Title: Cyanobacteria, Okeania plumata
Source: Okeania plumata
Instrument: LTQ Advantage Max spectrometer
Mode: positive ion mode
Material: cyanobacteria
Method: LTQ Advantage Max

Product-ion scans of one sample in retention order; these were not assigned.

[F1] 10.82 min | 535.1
# Product m/z	I(rel) [%]
517.3	100
516.2	52
525.6	45
468.5	42
502.6	37
491.5	22
526.3	16
481.6	15
421.2	15
499.3	15
293.1	15
384.6	13
518.2	13
503.6	13
275.1	13
489.0	12
520.0	11
370.0	11
462.3	11
352.2	10
476.5	10
473.1	10
418.4	10
429.1	10
376.0	10
412.5	9
396.9	9
475.7	9

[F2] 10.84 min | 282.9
# Product m/z	I(rel) [%]
265.0	100
251.3	75
255.3	39
273.7	31
266.0	31
268.0	28
282.5	28
268.8	26
274.8	23
241.0	17
236.8	15
276.5	15
257.5	14
185.0	13
242.0	12
250.3	12
219.2	12
223.0	12
266.6	11
258.8	11
228.1	11
209.2	10
218.1	10
232.9	10
226.2	9
182.0	8
253.4	8
212.1	8

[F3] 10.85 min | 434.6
# Product m/z	I(rel) [%]
416.1	100
417.4	42
398.3	21
402.0	19
338.1	18
374.1	15
321.0	15
404.0	13
368.6	12
373.0	12
412.0	11
403.0	11
362.1	11
297.1	11
304.4	10
354.9	10
425.6	9
389.0	9
253.1	9
384.2	9
405.5	8
397.2	7
419.1	7
391.3	7
427.9	7
396.1	7
375.3	7
156.1	7

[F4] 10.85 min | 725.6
# Product m/z	I(rel) [%]
707.1	100
708.1	72
709.1	21
683.3	20
710.0	20
693.2	19
704.2	15
634.8	15
644.5	14
682.3	14
575.3	13
700.9	12
702.5	12
593.9	12
643.7	12
610.3	12
689.4	11
560.1	11
611.5	10
651.1	10
596.3	10
633.0	10
589.1	10
716.1	9
425.1	9
659.7	9
706.1	9
567.6	9

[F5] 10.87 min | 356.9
# Product m/z	I(rel) [%]
339.2	100
338.3	92
321.2	47
325.2	44
347.8	44
348.7	30
340.1	24
311.0	20
282.5	19
244.1	15
257.9	14
292.1	14
296.4	14
177.0	13
297.1	13
306.1	12
303.3	12
287.0	12
193.1	12
235.9	12
324.1	11
197.9	11
242.3	11
252.0	11
299.8	10
237.3	10
210.0	10
254.3	10

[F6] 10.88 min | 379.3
# Product m/z	I(rel) [%]
361.0	100
248.1	70
266.0	65
181.0	37
362.3	29
163.9	24
370.2	23
265.3	22
347.2	22
177.0	20
239.0	17
267.0	13
301.3	12
249.2	11
308.0	10
292.2	9
351.0	8
363.2	8
335.3	8
247.0	8
226.0	8
333.1	8
356.7	7
343.2	7
220.6	6
204.0	6
277.1	6
326.0	6

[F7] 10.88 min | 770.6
# Product m/z	I(rel) [%]
752.1	100
738.2	25
623.0	25
726.2	23
542.0	21
737.5	20
753.8	19
415.1	18
638.5	17
695.2	17
639.2	16
734.2	16
753.0	14
608.2	13
619.5	13
760.9	13
655.6	13
720.9	12
713.9	12
582.5	11
716.2	10
625.0	10
586.4	10
679.3	9
640.2	9
424.4	9
581.4	9
623.9	9

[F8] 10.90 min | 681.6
# Product m/z	I(rel) [%]
663.2	100
649.0	27
664.2	24
532.1	24
551.1	23
549.9	22
651.3	22
566.2	20
665.2	20
660.2	19
662.4	19
536.4	19
672.9	18
583.1	17
671.9	16
568.2	15
637.3	15
650.2	15
644.8	14
614.8	14
516.0	12
534.0	12
615.9	12
433.3	11
459.4	11
565.0	11
622.9	10
636.3	10

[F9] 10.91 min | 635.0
# Product m/z	I(rel) [%]
616.3	100
590.5	59
617.3	59
625.2	35
470.0	35
603.3	33
585.5	28
618.5	26
625.9	26
504.1	26
487.3	23
472.2	23
575.3	23
581.3	22
602.2	21
591.4	21
568.8	20
520.0	20
546.0	20
626.8	19
518.9	19
554.2	19
620.3	18
569.9	18
442.1	18
451.8	17
567.7	17
553.2	17

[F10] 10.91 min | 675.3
# Product m/z	I(rel) [%]
657.2	100
656.3	73
543.1	32
643.4	27
666.4	23
665.2	22
543.9	22
630.0	18
658.3	18
667.1	17
638.3	17
642.3	16
513.2	15
617.2	15
613.5	15
653.1	15
630.6	14
511.1	13
615.6	13
505.1	12
528.3	12
659.2	12
512.3	11
646.6	11
594.3	11
612.3	11
554.4	11
569.5	11

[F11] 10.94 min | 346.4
# Product m/z	I(rel) [%]
328.2	100
318.3	28
241.1	23
232.2	18
314.1	17
329.3	16
288.1	15
317.5	14
302.0	14
262.1	13
310.2	13
300.3	10
285.2	10
257.3	9
284.2	8
231.0	7
189.2	7
337.1	7
159.1	7
215.2	6
201.1	6
319.3	6
290.2	6
234.2	6
244.1	6
242.1	6
272.0	6
220.1	6

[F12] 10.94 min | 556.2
# Product m/z	I(rel) [%]
512.3	100
494.3	62
538.1	55
424.3	41
537.3	22
423.4	21
425.2	16
511.5	11
544.6	11
458.0	10
547.1	10
524.2	9
547.9	9
440.4	9
534.0	9
525.3	8
397.0	8
528.1	8
407.5	7
539.2	6
495.8	6
311.9	6
520.1	6
465.0	5
442.1	5
459.3	5
447.2	5
510.6	5

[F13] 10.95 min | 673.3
# Product m/z	I(rel) [%]
655.1	100
654.2	62
542.1	41
641.2	36
656.5	36
663.4	30
628.2	24
640.2	23
642.2	22
629.0	21
511.3	21
637.2	19
540.9	17
651.5	16
593.1	15
615.4	14
558.2	14
527.0	14
523.9	13
543.5	12
582.9	11
557.1	11
598.2	11
664.3	10
473.4	10
559.3	10
591.7	9
567.4	9

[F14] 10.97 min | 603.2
# Product m/z	I(rel) [%]
585.2	100
584.2	68
594.0	44
559.3	27
558.4	24
571.2	24
471.1	23
543.0	20
593.0	19
472.0	18
586.2	16
530.0	15
590.3	14
587.1	14
473.5	14
456.2	14
567.1	13
595.3	13
522.0	12
570.1	12
452.8	11
590.9	11
358.3	10
440.4	10
475.2	10
557.5	10
588.9	10
489.9	9

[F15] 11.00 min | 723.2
# Product m/z	I(rel) [%]
704.2	100
705.2	96
678.2	43
663.4	33
690.3	26
609.2	23
679.3	23
686.0	22
692.0	20
634.2	20
661.4	17
706.2	16
687.3	16
607.1	15
650.7	15
700.2	13
691.3	13
592.1	13
667.3	13
710.4	13
591.2	12
561.4	12
715.4	12
593.7	12
560.3	12
706.8	12
677.5	11
603.0	11

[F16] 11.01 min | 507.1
# Product m/z	I(rel) [%]
489.1	100
342.0	79
488.3	76
497.6	36
279.0	32
462.8	19
341.4	18
376.0	17
441.1	17
498.6	16
449.5	14
349.3	13
463.6	13
431.3	12
228.9	12
393.2	12
434.0	10
471.0	10
484.3	10
394.2	9
444.5	8
448.0	7
312.9	7
443.2	7
427.9	7
408.6	7
375.0	7
334.8	6

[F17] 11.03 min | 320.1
# Product m/z	I(rel) [%]
302.1	100
311.7	38
310.8	36
260.2	29
274.1	26
133.9	24
288.0	22
297.8	22
303.3	18
292.2	15
304.4	13
279.0	12
284.1	12
231.3	12
172.9	12
264.2	9
229.3	9
246.0	8
234.1	8
146.8	7
273.4	7
276.2	7
253.5	7
290.3	7
314.1	7
266.2	7
201.1	6
224.8	6

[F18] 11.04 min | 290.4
# Product m/z	I(rel) [%]
247.0	100
135.0	69
272.1	64
259.1	47
95.9	38
273.1	28
120.9	26
175.0	23
241.1	19
189.0	19
233.0	18
185.0	16
123.1	14
215.1	12
229.2	12
149.0	11
260.2	11
248.1	11
144.9	10
171.1	10
258.4	9
137.1	9
147.1	9
158.8	9
108.9	9
95.0	8
125.0	8
203.1	8

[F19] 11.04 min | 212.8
# Product m/z	I(rel) [%]
195.0	100
185.0	57
200.8	54
212.6	41
181.1	27
171.2	27
209.6	21
170.4	20
156.9	18
184.2	16
123.9	15
109.9	14
177.1	13
168.0	13
195.9	12
96.8	12
169.2	12
171.9	11
71.8	11
204.1	11
147.5	10
167.1	10
80.8	10
163.0	10
86.0	9
66.8	9
140.9	8
116.9	8

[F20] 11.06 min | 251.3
# Product m/z	I(rel) [%]
219.0	100
242.4	85
233.1	77
241.7	44
205.0	42
234.0	37
223.4	27
229.8	23
220.3	20
177.3	20
224.3	19
243.2	19
135.0	18
222.5	18
123.0	17
178.0	16
251.1	15
196.5	15
106.1	15
235.6	15
234.9	15
195.1	14
236.9	14
240.9	14
182.1	13
130.0	12
122.2	12
104.8	11

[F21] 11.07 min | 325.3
# Product m/z	I(rel) [%]
307.0	100
235.1	18
253.1	17
289.2	15
195.0	9
315.7	7
308.0	7
270.4	5

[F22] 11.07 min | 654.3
# Product m/z	I(rel) [%]
489.0	100
461.0	20
376.1	18
635.5	12
636.2	10
261.0	8

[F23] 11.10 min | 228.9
# Product m/z	I(rel) [%]
211.1	100
150.9	43
212.1	25
201.0	24
184.0	20
187.1	20
172.8	19
115.9	13
173.5	13
171.4	12
216.2	12
169.1	9
201.9	9
197.2	8
193.4	8
217.2	7
130.0	6
220.3	6
182.8	6
146.9	5
143.2	5
70.0	5
116.8	5
157.2	5
180.9	4
104.8	4
170.1	4

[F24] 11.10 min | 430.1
# Product m/z	I(rel) [%]
412.2	100
316.9	64
386.1	37
333.1	33
273.2	28
343.2	28
308.1	26
413.1	25
289.2	22
299.0	20
420.6	18
398.1	18
411.2	17
421.5	16
384.4	16
394.2	14
391.3	13
358.0	13
272.3	12
303.1	11
255.1	10
315.0	10
364.6	9
346.1	9
290.2	9
407.4	9
387.3	9
227.2	8

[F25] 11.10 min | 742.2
# Product m/z	I(rel) [%]
724.2	100
723.1	74
709.1	24
627.3	22
610.1	21
710.1	20
697.5	20
696.2	18
732.5	17
626.4	17
725.4	16
726.4	16
706.3	15
722.3	13
715.8	11
612.5	11
611.3	11
718.2	11
594.1	11
624.2	11
650.9	10
734.1	10
689.2	10
595.9	10
579.1	9
675.8	9
675.1	9
729.6	8

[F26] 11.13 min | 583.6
# Product m/z	I(rel) [%]
565.1	100
212.9	71
566.1	70
574.1	64
540.2	47
571.4	37
451.8	34
551.2	25
185.1	24
552.4	23
568.3	23
575.3	22
554.1	21
539.3	19
453.0	19
572.1	19
550.2	18
538.5	18
544.0	17
469.4	17
516.4	17
470.3	16
254.9	16
534.6	14
535.9	14
421.1	14
218.0	13
517.5	13

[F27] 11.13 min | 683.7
# Product m/z	I(rel) [%]
471.0	100
665.2	90
536.3	62
651.1	42
666.1	40
655.3	33
667.6	27
652.1	24
639.1	24
567.8	20
552.1	19
668.4	18
602.9	18
656.4	17
648.6	17
673.8	13
633.0	13
627.3	12
625.9	12
654.4	12
662.5	12
616.7	11
646.4	11
593.1	11
381.1	10
617.4	10
560.7	10
634.5	10

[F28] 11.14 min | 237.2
# Product m/z	I(rel) [%]
159.0	100
219.0	47
181.0	38
177.0	26
162.9	13
173.0	8
201.1	8
190.9	8
135.0	7
161.0	5
209.1	5
149.0	4
222.3	4

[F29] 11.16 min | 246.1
# Product m/z	I(rel) [%]
227.9	100
237.2	56
202.1	52
231.8	52
132.0	50
240.3	37
216.9	32
231.2	27
199.3	21
117.8	19
200.1	19
242.3	17
211.0	17
229.2	16
175.9	16
217.9	15
203.4	15
230.4	15
130.8	14
104.9	11
186.1	11
153.5	11
213.1	11
174.8	10
177.0	9
204.2	9
163.2	9
157.1	8

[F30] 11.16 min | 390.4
# Product m/z	I(rel) [%]
373.2	100
372.1	37
381.4	20
382.3	16
375.0	16
355.3	14
275.1	11
130.0	10
360.4	10
318.1	10
304.3	9
359.1	9
358.2	7
375.8	7
368.3	6
367.4	6
245.0	6
190.3	6
321.1	6
350.7	6
362.3	6
317.4	6
361.4	6
347.1	5
353.5	5
308.2	5
277.1	5
345.1	5

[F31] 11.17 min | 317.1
# Product m/z	I(rel) [%]
299.0	100
146.0	93
289.2	14
99.9	10
190.2	5
200.0	5
285.2	4
300.2	4

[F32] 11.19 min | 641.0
# Product m/z	I(rel) [%]
623.1	100
622.1	95
609.3	71
628.5	38
632.0	31
510.1	27
478.3	25
550.0	24
584.2	24
612.5	24
625.3	23
579.6	23
624.2	22
596.8	22
493.2	21
605.3	19
547.0	18
526.2	18
573.7	17
508.1	17
591.9	16
595.8	16
574.6	16
616.4	15
412.0	15
629.2	15
340.9	15
610.9	15

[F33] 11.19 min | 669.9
# Product m/z	I(rel) [%]
651.1	100
652.0	45
637.2	37
538.1	31
508.2	29
625.3	27
660.5	21
653.0	19
554.3	18
504.0	16
507.3	15
639.1	15
648.2	15
553.6	14
555.4	14
638.2	13
367.2	13
509.8	13
658.1	12
626.2	12
657.3	11
481.2	11
599.4	10
611.3	10
654.4	10
457.1	10
640.0	10
661.7	9

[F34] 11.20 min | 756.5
# Product m/z	I(rel) [%]
738.2	100
737.2	84
711.5	32
689.5	28
739.2	27
724.3	26
693.5	25
734.1	23
696.3	22
641.1	22
740.0	21
735.0	20
666.3	20
712.4	17
717.0	16
721.3	16
676.1	15
702.0	15
595.0	14
625.2	14
608.7	14
590.2	14
643.2	14
617.3	13
681.5	12
431.3	12
640.0	12
656.5	12

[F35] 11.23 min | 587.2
# Product m/z	I(rel) [%]
569.2	100
277.1	77
275.1	66
568.2	63
577.3	48
489.2	36
578.2	31
517.3	28
570.2	25
565.1	24
455.2	24
554.6	23
495.1	18
573.4	16
555.7	14
487.6	14
327.0	13
456.2	13
570.9	13
439.7	13
504.4	13
506.1	12
276.1	12
537.7	12
525.4	12
526.5	11
415.7	11
470.2	11

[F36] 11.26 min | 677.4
# Product m/z	I(rel) [%]
594.3	100
659.0	94
660.2	86
506.3	59
562.4	52
564.4	44
645.3	44
668.0	43
657.7	41
661.3	39
632.5	39
627.4	30
668.7	25
515.2	24
620.3	22
563.4	21
610.9	20
559.4	20
624.0	19
546.1	18
538.8	18
650.1	17
507.1	16
616.4	16
618.5	15
505.2	14
514.2	13
628.2	13

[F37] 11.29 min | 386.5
# Product m/z	I(rel) [%]
264.2	100
181.9	76
368.1	64
295.9	56
302.0	37
153.8	27
289.0	25
263.1	19
369.2	19
265.1	15
295.3	14
367.4	12
290.2	8
271.1	8
183.1	8
358.4	7
305.4	7
377.7	6
350.2	6
343.3	5
341.4	4
380.2	4
331.8	4
376.9	4
192.1	4
364.7	4

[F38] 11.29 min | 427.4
# Product m/z	I(rel) [%]
409.1	100
391.3	20
381.1	15
410.1	11
417.8	11
367.3	5
389.0	5
357.3	4
399.7	4
395.1	4
404.9	4

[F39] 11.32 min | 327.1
# Product m/z	I(rel) [%]
309.1	100
227.0	73
241.1	49
273.2	41
291.2	38
209.0	31
207.2	25
251.0	19
317.8	18
223.0	17
295.2	14
206.5	14
233.0	13
254.9	11
104.6	11
267.7	11
147.1	11
262.4	9
279.6	9
305.1	8
327.4	8
310.1	8
303.4	8
163.0	8
123.1	8
299.2	8
270.4	7
297.0	7

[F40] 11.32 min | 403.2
# Product m/z	I(rel) [%]
367.2	100
385.1	44
365.2	11
331.3	9
312.9	7
393.6	6
394.4	6
371.1	5
300.1	4

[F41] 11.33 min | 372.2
# Product m/z	I(rel) [%]
354.1	100
355.2	27
343.0	22
147.0	17
363.0	16
309.0	15
336.1	14
325.7	14
129.0	14
326.5	10
289.1	9
337.2	9
363.8	8
344.9	8
275.2	7
241.0	7
344.0	7
312.1	6
199.9	6
130.0	5
356.4	5
342.3	5
292.2	5
324.9	5
359.2	4
213.5	4
313.2	4

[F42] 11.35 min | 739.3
# Product m/z	I(rel) [%]
721.1	100
720.1	50
730.1	37
703.0	27
723.2	26
706.2	24
722.3	22
694.6	21
707.4	20
664.2	20
728.9	18
623.0	18
607.2	17
656.8	17
673.2	16
658.2	15
577.4	15
624.1	14
727.3	14
648.3	14
708.5	14
676.5	13
364.9	12
690.3	12
693.4	12
672.5	12
265.4	11
666.0	11

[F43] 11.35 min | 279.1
# Product m/z	I(rel) [%]
261.1	100
133.9	83
204.8	72
269.8	19
105.0	11
262.2	11
243.2	9
219.1	8
148.8	7
158.4	6
215.2	5
242.1	5
164.9	5
247.4	5
237.1	4
270.5	4
252.1	4

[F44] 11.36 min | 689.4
# Product m/z	I(rel) [%]
519.1	100
332.0	25
558.2	16
671.2	15
388.0	7
657.3	7
526.3	6
670.2	6
673.4	5

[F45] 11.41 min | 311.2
# Product m/z	I(rel) [%]
293.0	100
275.1	81
301.9	18
279.0	12
265.2	11
296.5	9
249.2	6
302.6	6
294.1	6
289.7	6
283.1	5
257.2	5
251.0	4
98.8	4
281.3	4

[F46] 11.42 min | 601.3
# Product m/z	I(rel) [%]
591.6	100
592.3	75
583.3	45
582.4	34
551.7	23
557.4	19
543.9	18
560.7	17
561.5	16
569.1	12
584.4	12
539.4	9
521.3	8
565.2	7
470.1	7
570.3	7
581.1	6
577.1	6
556.7	6
527.5	6
566.6	6
519.0	5
439.3	5
579.1	5
488.5	5
586.1	5
520.1	5
469.0	5

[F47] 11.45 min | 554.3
# Product m/z	I(rel) [%]
510.3	100
492.3	37
342.1	27
536.3	26
535.6	16
533.1	15
423.0	11
211.0	9
544.3	9
522.2	8
537.1	8
509.6	7
545.1	7
533.8	7
545.8	7
539.1	7
523.1	6
490.0	6
520.9	5
482.5	5
480.0	4
464.6	4
323.1	4
424.1	4
542.6	4

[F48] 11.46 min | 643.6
# Product m/z	I(rel) [%]
512.0	100
625.2	97
626.3	65
607.0	33
599.2	28
481.4	27
611.8	27
633.3	23
610.9	23
593.9	21
527.3	18
528.3	17
530.2	17
545.5	17
627.1	15
634.2	15
333.3	15
482.4	15
539.5	14
597.8	14
485.3	13
578.8	11
531.3	11
614.5	11
458.6	11
483.9	10
567.7	10
515.5	9

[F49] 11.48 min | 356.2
# Product m/z	I(rel) [%]
338.1	100
241.1	49
347.0	41
324.0	30
321.2	26
239.2	25
339.2	25
320.3	24
243.3	21
310.2	19
347.8	19
328.2	19
210.4	17
290.7	15
300.0	15
284.2	15
307.1	14
325.1	14
273.7	14
115.9	13
265.3	12
294.6	12
311.5	11
341.0	11
296.3	11
329.3	11
312.1	10
252.9	10

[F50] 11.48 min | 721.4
# Product m/z	I(rel) [%]
703.1	100
668.5	97
676.3	34
701.9	28
576.2	26
588.1	25
704.2	24
689.1	20
685.4	18
404.1	16
516.9	16
690.9	16
696.1	15
573.5	14
711.6	13
559.1	12
677.2	12
688.1	11
572.8	11
651.5	11
712.4	10
708.6	10
698.7	10
605.2	9
655.6	9
546.1	8
705.8	8
545.0	8

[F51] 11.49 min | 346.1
# Product m/z	I(rel) [%]
336.8	100
328.0	99
288.2	73
314.1	55
279.0	36
329.0	31
317.3	28
318.3	27
244.2	24
322.8	19
211.0	19
230.9	16
265.6	13
316.5	13
339.4	13
310.3	12
231.7	11
329.7	11
278.1	11
163.0	9
333.4	9
293.2	9
160.1	9
136.9	8
234.0	8
303.2	8
195.2	8
337.7	7
